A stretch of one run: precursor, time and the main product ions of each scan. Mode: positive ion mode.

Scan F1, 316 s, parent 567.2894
peak_list <- data.frame(mz = c(487.334, 235.165, 488.338, 567.289, 189.161, 175.145, 233.150, 217.156, 173.131, 133.099, 187.146, 317.207, 236.170, 423.319, 95.084, 489.338, 469.324, 441.327, 451.312, 215.140, 121.099, 405.309),
  intensity = c(999, 391, 309, 236, 215, 122, 95, 93, 83, 80, 76, 75, 72, 72, 61, 59, 59, 58, 57, 57, 55, 55))

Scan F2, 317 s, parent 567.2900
peak_list <- data.frame(mz = c(487.334, 567.291, 235.165, 488.338, 189.161, 133.085, 175.145, 173.132, 215.141, 233.149, 217.155, 119.085, 89.059, 441.328, 95.085, 177.110, 317.208, 405.309, 423.319, 489.342, 565.357, 177.161),
  intensity = c(999, 885, 349, 320, 235, 155, 120, 112, 104, 103, 99, 96, 92, 89, 84, 76, 75, 74, 68, 66, 65, 62))

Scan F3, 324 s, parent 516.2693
peak_list <- data.frame(mz = c(162.110, 457.194, 123.040, 142.937, 197.077, 313.157, 267.120, 181.082, 137.055, 237.105, 209.075, 163.115, 415.315, 109.099, 311.146, 255.119, 355.164, 235.128, 139.005, 183.062, 177.087, 251.120),
  intensity = c(999, 163, 140, 100, 99, 98, 85, 85, 85, 81, 81, 80, 71, 68, 67, 64, 64, 64, 63, 52, 52, 51))

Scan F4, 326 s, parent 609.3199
peak_list <- data.frame(mz = c(484.239, 317.146, 485.240, 393.184, 365.185, 331.161, 609.319, 301.151, 180.099, 343.160, 486.256, 468.244, 123.040, 133.084, 181.081, 177.110, 318.149, 607.302, 102.067, 255.121, 126.093, 211.090),
  intensity = c(999, 321, 289, 243, 214, 149, 125, 123, 108, 96, 91, 79, 71, 61, 56, 55, 54, 52, 47, 46, 46, 43))

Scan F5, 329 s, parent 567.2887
peak_list <- data.frame(mz = c(487.333, 488.337, 567.288, 317.206, 489.340, 235.166, 175.145, 189.160, 423.319, 173.130, 441.329, 405.309, 217.156, 187.145, 233.150, 133.098, 119.084, 147.115, 263.160),
  intensity = c(999, 339, 130, 67, 58, 49, 48, 45, 30, 28, 25, 23, 23, 23, 22, 22, 21, 20, 20))

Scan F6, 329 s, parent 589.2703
peak_list <- data.frame(mz = c(509.314, 510.318, 133.085, 89.058, 473.295, 491.304, 474.301, 177.111, 451.314, 102.066, 180.098, 329.154, 137.056, 123.041, 255.115, 211.090, 195.097, 466.225, 237.105, 527.325, 511.319, 181.078),
  intensity = c(999, 424, 169, 97, 83, 74, 72, 70, 63, 59, 51, 50, 50, 49, 49, 49, 49, 47, 47, 46, 45, 43))

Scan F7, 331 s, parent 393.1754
peak_list <- data.frame(mz = c(365.180, 393.174, 282.143, 238.048, 366.183, 135.116, 336.156, 107.083, 145.099, 95.082, 280.127, 197.036, 138.052, 244.164, 255.203, 246.179, 147.114, 319.177, 203.138, 133.096, 210.055, 105.068),
  intensity = c(999, 572, 253, 215, 185, 146, 135, 129, 127, 126, 116, 111, 111, 107, 107, 105, 100, 99, 98, 96, 91, 90))

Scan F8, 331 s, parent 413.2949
peak_list <- data.frame(mz = c(411.314, 209.073, 171.112, 159.113, 133.098, 395.284, 225.159, 251.173, 211.143, 379.292, 157.097, 199.144, 183.114, 145.098, 197.129, 209.124, 285.183, 143.086, 269.188, 185.126, 121.061, 223.088),
  intensity = c(999, 127, 123, 101, 83, 78, 78, 74, 73, 69, 69, 68, 65, 65, 65, 64, 63, 62, 61, 60, 59, 58))

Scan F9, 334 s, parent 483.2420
peak_list <- data.frame(mz = c(162.108, 237.103, 481.251, 209.072, 223.091, 181.082, 137.054, 195.095, 424.168, 267.112, 293.128, 180.097, 295.142, 121.098, 255.118, 425.167, 103.037, 163.069, 297.119, 137.091, 163.115, 175.108),
  intensity = c(999, 180, 138, 116, 116, 111, 107, 107, 99, 97, 88, 88, 87, 86, 77, 76, 75, 74, 74, 72, 72, 72))

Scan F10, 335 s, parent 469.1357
peak_list <- data.frame(mz = c(469.136, 357.271, 209.075, 135.114, 147.114, 193.079, 123.077, 275.194, 381.086, 109.099, 237.106, 149.129, 267.115, 195.136, 207.133, 251.118, 121.099, 253.100, 161.126, 201.159, 83.084, 95.083),
  intensity = c(999, 437, 54, 51, 48, 47, 46, 46, 43, 40, 40, 40, 38, 36, 36, 34, 32, 32, 32, 31, 30, 29))

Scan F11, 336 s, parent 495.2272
peak_list <- data.frame(mz = c(397.261, 123.038, 209.071, 237.105, 161.128, 267.114, 149.093, 123.078, 398.266, 372.242, 179.064, 207.093, 309.125, 253.135, 251.124, 177.086, 180.097, 97.064, 147.113, 223.089, 325.150, 135.117),
  intensity = c(999, 199, 161, 130, 120, 117, 116, 114, 112, 109, 108, 105, 103, 94, 92, 91, 84, 76, 75, 74, 74, 70))

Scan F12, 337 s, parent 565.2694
peak_list <- data.frame(mz = c(565.269, 487.330, 485.315, 488.332, 317.204, 217.154, 486.317, 189.158, 175.145, 121.098, 439.311, 421.301, 149.091, 563.337, 133.097, 119.083, 235.164, 519.265, 161.129, 123.078, 329.097, 173.128),
  intensity = c(999, 789, 279, 224, 134, 104, 104, 100, 94, 92, 79, 79, 75, 69, 69, 68, 65, 64, 64, 60, 59, 57))

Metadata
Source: Homo sapiens
MS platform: maXis
Preparation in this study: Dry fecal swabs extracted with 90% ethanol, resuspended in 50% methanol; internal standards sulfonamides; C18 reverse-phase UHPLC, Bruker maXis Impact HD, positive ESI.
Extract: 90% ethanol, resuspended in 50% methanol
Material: feces (swab extract)
Method: C18 RP-UHPLC, positive ESI, Bruker maXis Impact HD
Title: feeding study
Keywords: human, fecal, swab wash test
Accession: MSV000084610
